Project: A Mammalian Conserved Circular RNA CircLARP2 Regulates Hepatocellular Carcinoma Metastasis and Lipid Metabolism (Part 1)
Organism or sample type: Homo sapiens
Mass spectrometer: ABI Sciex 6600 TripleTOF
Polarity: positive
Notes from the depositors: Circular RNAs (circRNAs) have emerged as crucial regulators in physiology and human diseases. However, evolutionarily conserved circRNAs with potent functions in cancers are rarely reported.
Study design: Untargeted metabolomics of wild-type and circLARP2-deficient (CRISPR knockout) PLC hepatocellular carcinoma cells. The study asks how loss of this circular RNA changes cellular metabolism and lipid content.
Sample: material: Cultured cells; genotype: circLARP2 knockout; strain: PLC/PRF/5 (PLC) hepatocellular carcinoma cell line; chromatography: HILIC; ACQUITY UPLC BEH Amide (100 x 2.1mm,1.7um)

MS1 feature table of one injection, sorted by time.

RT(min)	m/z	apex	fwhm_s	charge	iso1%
0.51	238.217	6.3e3	3	-	-
0.51	222.183	5.3e3	5	-	-
0.51	165.125	4.5e3	4	-	-
0.51	270.282	3.7e3	6	-	-
0.51	519.489	3.7e3	3	-	-
0.51	153.126	3.6e3	3	-	-
0.51	391.339	3.3e3	5	-	-
0.51	145.101	3.2e3	3	-	-
0.51	304.259	3.2e3	4	-	-
0.52	125.095	1.9e4	3	-	-
0.52	123.116	1.8e4	4	-	-
0.52	135.079	1.7e4	3	-	-
0.52	81.070	1.6e4	4	-	-
0.52	374.300	1.6e4	4	-	-
0.52	171.103	1.5e4	5	-	-
0.52	218.109	1.5e4	3	-	-
0.52	135.115	1.1e4	5	-	-
0.52	165.162	1.1e4	3	-	-
0.52	67.055	9.0e3	3	-	-
0.52	225.138	8.9e3	4	-	-
0.52	156.139	8.0e3	6	-	-
0.52	210.182	7.5e3	6	-	-
0.52	189.113	7.0e3	4	-	-
0.52	79.053	5.8e3	3	-	-
0.52	93.068	5.1e3	2	-	-
0.52	179.141	4.7e3	4	-	-
0.52	77.037	4.3e3	4	-	-
0.53	306.243	1.3e4	3	-	-
0.53	316.281	1.2e4	4	-	-
0.53	151.147	1.0e4	5	-	-
0.53	137.132	1.0e4	5	-	-
0.53	125.023	9.2e3	2	-	-
0.53	169.048	8.4e3	4	-	-
0.53	268.226	7.1e3	6	-	-
0.53	119.084	6.0e3	6	-	-
0.53	306.280	5.6e3	3	-	-
0.54	249.132	1.9e4	3	-	-
0.54	308.293	1.9e4	6	-	-
0.54	468.389	1.8e4	4	-	-
0.54	261.220	1.5e4	4	-	-
